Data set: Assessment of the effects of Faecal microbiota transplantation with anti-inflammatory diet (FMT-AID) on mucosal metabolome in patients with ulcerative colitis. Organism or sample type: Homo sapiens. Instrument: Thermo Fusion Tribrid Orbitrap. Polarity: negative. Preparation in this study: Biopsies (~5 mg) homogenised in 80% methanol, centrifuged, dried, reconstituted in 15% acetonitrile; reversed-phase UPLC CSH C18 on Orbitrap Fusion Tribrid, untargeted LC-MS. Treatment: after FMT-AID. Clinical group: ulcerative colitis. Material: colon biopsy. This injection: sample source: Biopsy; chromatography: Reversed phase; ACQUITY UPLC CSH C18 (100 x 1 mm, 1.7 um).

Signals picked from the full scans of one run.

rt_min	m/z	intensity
11.33	159.066	1.5e4
11.33	441.254	1.3e4
11.33	686.470	1.3e4
11.33	294.184	1.2e4
11.33	466.277	1.2e4
11.36	524.337	2.5e5
11.36	764.526	1.5e5
11.36	682.474	7.0e4
11.36	586.499	6.0e4
11.36	275.169	5.1e4
11.36	434.306	4.4e4
11.36	285.127	1.8e4
11.36	367.232	1.7e4
11.36	379.217	1.4e4
11.36	808.514	1.3e4
11.36	355.159	1.2e4
11.38	750.531	2.1e5
11.38	344.281	5.7e4
11.38	135.895	5.1e4
11.38	613.518	4.8e4
11.38	311.180	2.7e4
11.38	591.465	1.3e4
11.41	554.348	2.5e5
11.41	136.892	1.6e5
11.41	486.300	9.1e4
11.41	572.260	7.0e4
11.41	494.243	5.1e4
11.41	109.071	3.3e4
11.41	473.284	2.8e4
11.41	375.231	2.7e4
11.41	132.900	2.2e4
11.41	627.533	1.7e4
11.41	309.102	1.4e4
11.44	390.315	1.9e5
11.44	401.144	1.8e5
11.44	369.206	1.5e5
11.44	419.303	1.2e5
11.44	227.202	1.1e5
11.44	436.304	8.8e4
11.44	327.128	7.2e4
11.44	417.335	6.5e4
11.44	468.311	6.1e4
11.44	436.310	3.5e4
11.44	409.273	3.2e4
11.44	516.347	3.0e4
11.44	327.291	2.7e4
11.47	266.152	5.7e4
11.47	427.180	2.8e4
11.47	395.242	2.7e4
11.47	342.200	1.8e4
11.47	371.154	1.7e4
11.47	696.488	1.5e4
11.47	137.892	1.3e4
11.50	789.227	8.6e4
11.50	354.151	6.3e4
11.50	377.143	5.4e4
11.50	720.270	2.9e4
11.50	355.196	1.7e4
11.50	339.213	1.6e4
11.50	339.254	1.5e4
11.53	786.568	8.0e4
11.53	508.342	6.9e4
11.53	810.568	6.8e4
11.53	672.500	3.3e4
11.53	325.197	2.1e4
11.53	295.138	2.0e4
11.53	703.280	1.8e4
11.53	526.318	1.6e4
11.56	748.531	2.1e5
11.56	746.515	1.6e5
11.56	369.175	4.6e4
11.56	550.353	4.0e4
11.56	506.288	3.3e4
11.56	269.249	3.1e4
11.56	267.144	1.8e4
11.56	691.542	1.8e4
11.56	798.531	1.7e4
11.56	79.390	1.7e4
11.56	885.552	1.4e4
11.59	443.248	2.3e5
11.59	568.363	2.2e5
11.59	852.579	7.6e4
11.59	489.254	5.2e4
11.59	489.287	4.4e4
11.59	774.531	4.1e4
11.59	782.498	2.1e4
11.59	221.131	1.8e4
11.59	455.249	1.7e4
11.59	728.526	1.3e4
11.59	209.067	1.3e4
11.62	562.226	9.3e4
11.62	540.332	8.8e4
11.62	449.268	5.9e4
11.62	580.364	5.3e4
11.62	370.297	5.1e4
11.62	598.275	4.0e4
11.62	353.201	3.8e4
11.62	283.138	2.8e4
11.62	520.259	2.5e4
11.62	592.258	2.1e4
